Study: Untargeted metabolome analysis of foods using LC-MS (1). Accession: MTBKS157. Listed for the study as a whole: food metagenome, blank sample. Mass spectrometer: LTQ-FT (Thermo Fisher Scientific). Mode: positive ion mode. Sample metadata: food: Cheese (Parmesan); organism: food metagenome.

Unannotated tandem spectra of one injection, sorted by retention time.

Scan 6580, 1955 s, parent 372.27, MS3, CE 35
[
354.2433 / 100
355.2774 / 96
]

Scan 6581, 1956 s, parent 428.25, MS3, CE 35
[
118.8553 / 3
159.0535 / 2
234.2061 / 3
255.2366 / 6
272.2423 / 49
280.2361 / 47
282.2840 / 4
283.3950 / 3
297.1147 / 2
299.5162 / 10
300.1940 / 100
316.9572 / 5
339.1462 / 3
383.1060 / 12
393.1734 / 2
393.9593 / 2
400.5223 / 4
410.5737 / 10
411.2331 / 61
412.2259 / 3
]

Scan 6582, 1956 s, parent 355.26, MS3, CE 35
[
129.0192 / 9
130.0643 / 33
146.9672 / 74
181.0766 / 46
195.3613 / 3
208.0450 / 29
209.0969 / 100
210.0431 / 2
227.1952 / 17
236.2640 / 4
244.2426 / 12
258.1980 / 26
292.2092 / 15
293.2276 / 6
310.3591 / 14
311.2840 / 9
319.4515 / 9
337.2932 / 82
338.2840 / 19
]

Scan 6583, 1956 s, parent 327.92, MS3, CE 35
[
129.0378 / 3
160.0320 / 2
170.0596 / 100
171.0548 / 9
226.1744 / 9
244.1515 / 38
247.8224 / 2
253.2597 / 3
255.2243 / 17
256.2305 / 14
271.1697 / 3
272.1694 / 5
280.4927 / 3
281.1135 / 7
283.1491 / 26
300.1592 / 3
305.1722 / 10
305.8513 / 2
314.0269 / 6
319.0507 / 16
]

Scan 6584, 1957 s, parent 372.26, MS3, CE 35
[
354.2886 / 100
355.2721 / 72
355.8817 / 2
]

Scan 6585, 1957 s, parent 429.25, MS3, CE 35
[
239.9559 / 4
252.9276 / 13
267.9801 / 5
270.9044 / 4
272.2905 / 17
273.1186 / 9
281.1788 / 35
282.2673 / 12
283.2565 / 4
297.3956 / 6
300.1498 / 66
301.1729 / 100
302.3229 / 2
383.5555 / 16
384.2294 / 5
411.3145 / 16
412.3253 / 89
413.3605 / 6
]

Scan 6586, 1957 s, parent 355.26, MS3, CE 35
[
130.0826 / 12
180.9703 / 8
208.2359 / 53
208.9478 / 100
210.0320 / 5
215.0357 / 20
226.2853 / 7
227.1923 / 27
244.4314 / 18
258.4181 / 17
259.1642 / 22
310.2912 / 37
337.6028 / 31
338.2698 / 43
]

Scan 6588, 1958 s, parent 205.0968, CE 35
[
188.0295 / 100
]

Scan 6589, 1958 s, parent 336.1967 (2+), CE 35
[
272.2781 / 4
300.1138 / 5
327.8771 / 100
328.9232 / 2
372.2923 / 8
485.3554 / 4
]

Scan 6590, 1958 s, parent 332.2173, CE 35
[
129.0850 / 41
130.0243 / 13
147.0297 / 61
158.1169 / 2
201.1128 / 100
203.0620 / 5
219.0633 / 13
260.2441 / 3
286.3139 / 2
296.2777 / 23
314.2548 / 24
315.2410 / 4
]

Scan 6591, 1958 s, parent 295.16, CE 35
[
128.9985 / 37
130.0090 / 3
147.0444 / 7
173.0419 / 6
182.0480 / 10
201.1263 / 11
232.1436 / 4
259.1194 / 3
263.1089 / 3
277.1059 / 100
278.2160 / 7
280.3144 / 4
283.7506 / 4
286.2140 / 14
]

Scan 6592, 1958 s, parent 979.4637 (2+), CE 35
[
505.9168 / 4
607.4985 / 32
688.5244 / 94
689.6432 / 3
753.0264 / 8
834.0381 / 100
1010.7036 / 17
1011.6839 / 4
1375.9027 / 3
1883.0377 / 5
1895.7224 / 5
1913.4073 / 3
1917.4833 / 5
1924.4659 / 4
1925.3883 / 5
1927.8698 / 5
1935.4948 / 11
1939.8156 / 6
1945.0055 / 7
1945.8427 / 9
1948.7548 / 5
1952.0231 / 27
]

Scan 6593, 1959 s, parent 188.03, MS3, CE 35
[
144.0834 / 10
145.9628 / 100
170.1146 / 3
]

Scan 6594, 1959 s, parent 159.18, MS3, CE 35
[
132.2537 / 66
133.6746 / 100
147.9364 / 31
]

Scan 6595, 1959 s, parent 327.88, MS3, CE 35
[
129.0086 / 3
130.0732 / 3
170.0436 / 100
171.0976 / 7
226.2024 / 8
227.1754 / 2
243.2056 / 3
244.2391 / 40
245.2481 / 3
253.1291 / 2
255.1374 / 22
256.2598 / 12
272.0827 / 2
280.3293 / 2
281.2132 / 6
282.0121 / 3
283.2054 / 21
284.0897 / 4
300.2410 / 2
305.1471 / 6
314.1514 / 13
319.1438 / 15
]

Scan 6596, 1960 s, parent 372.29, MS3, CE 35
[
129.1784 / 3
146.9677 / 3
354.3099 / 94
355.2621 / 100
]

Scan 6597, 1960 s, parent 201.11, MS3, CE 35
[
128.9756 / 100
182.9186 / 4
]

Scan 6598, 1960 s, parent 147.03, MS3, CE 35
[
83.8810 / 2
129.7682 / 100
130.4447 / 5
]

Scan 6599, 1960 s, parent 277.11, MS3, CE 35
[
83.9411 / 2
129.0391 / 100
139.1970 / 2
158.2215 / 2
166.0227 / 18
231.1495 / 48
241.0410 / 3
259.1374 / 40
]

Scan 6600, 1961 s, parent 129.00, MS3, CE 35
[
83.9519 / 100
100.9944 / 9
]

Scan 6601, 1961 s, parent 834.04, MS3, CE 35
[
454.3692 / 3
456.4689 / 3
592.6609 / 2
607.4742 / 36
609.0276 / 4
688.4174 / 100
752.8242 / 4
824.8860 / 3
]

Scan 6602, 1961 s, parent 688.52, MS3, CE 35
[
505.8884 / 23
506.6392 / 3
526.7361 / 9
600.7916 / 7
607.5601 / 100
613.7712 / 3
646.3716 / 10
661.3198 / 21
]

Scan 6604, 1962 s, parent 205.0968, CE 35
[
188.0265 / 100
]

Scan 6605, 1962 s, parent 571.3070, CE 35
[
213.0998 / 5
230.1653 / 100
329.1266 / 8
553.1539 / 19
]

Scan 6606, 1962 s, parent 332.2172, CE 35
[
129.0718 / 31
130.0617 / 3
147.0983 / 10
201.0440 / 100
203.0979 / 3
219.1661 / 15
296.2933 / 16
314.2198 / 15
315.3001 / 6
]

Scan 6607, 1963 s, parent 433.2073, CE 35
[
186.2374 / 2
188.1378 / 49
205.0577 / 100
233.1401 / 2
316.0134 / 5
336.3637 / 6
415.1956 / 4
]

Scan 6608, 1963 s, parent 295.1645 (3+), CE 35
[
129.0002 / 34
146.9966 / 7
182.0987 / 7
201.0578 / 5
220.6243 / 7
263.1279 / 10
274.4918 / 59
277.1798 / 67
278.1899 / 6
280.2799 / 5
283.8625 / 5
286.2951 / 5
289.5843 / 13
302.9124 / 28
311.7446 / 8
351.4884 / 8
360.3831 / 12
369.1961 / 6
389.4010 / 12
400.3386 / 4
434.2905 / 100
605.4556 / 5
]

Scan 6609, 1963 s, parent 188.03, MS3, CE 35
[
144.0950 / 9
145.9834 / 100
169.9994 / 3
]

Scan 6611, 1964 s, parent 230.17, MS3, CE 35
[
69.8819 / 6
116.0474 / 6
133.0268 / 42
184.1576 / 5
194.5300 / 2
213.0735 / 100
]

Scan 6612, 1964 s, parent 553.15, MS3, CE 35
[
213.1012 / 15
230.1714 / 100
292.5446 / 3
296.3159 / 5
393.0820 / 3
420.4926 / 4
421.3074 / 5
454.2390 / 6
535.4683 / 14
536.6660 / 3
]
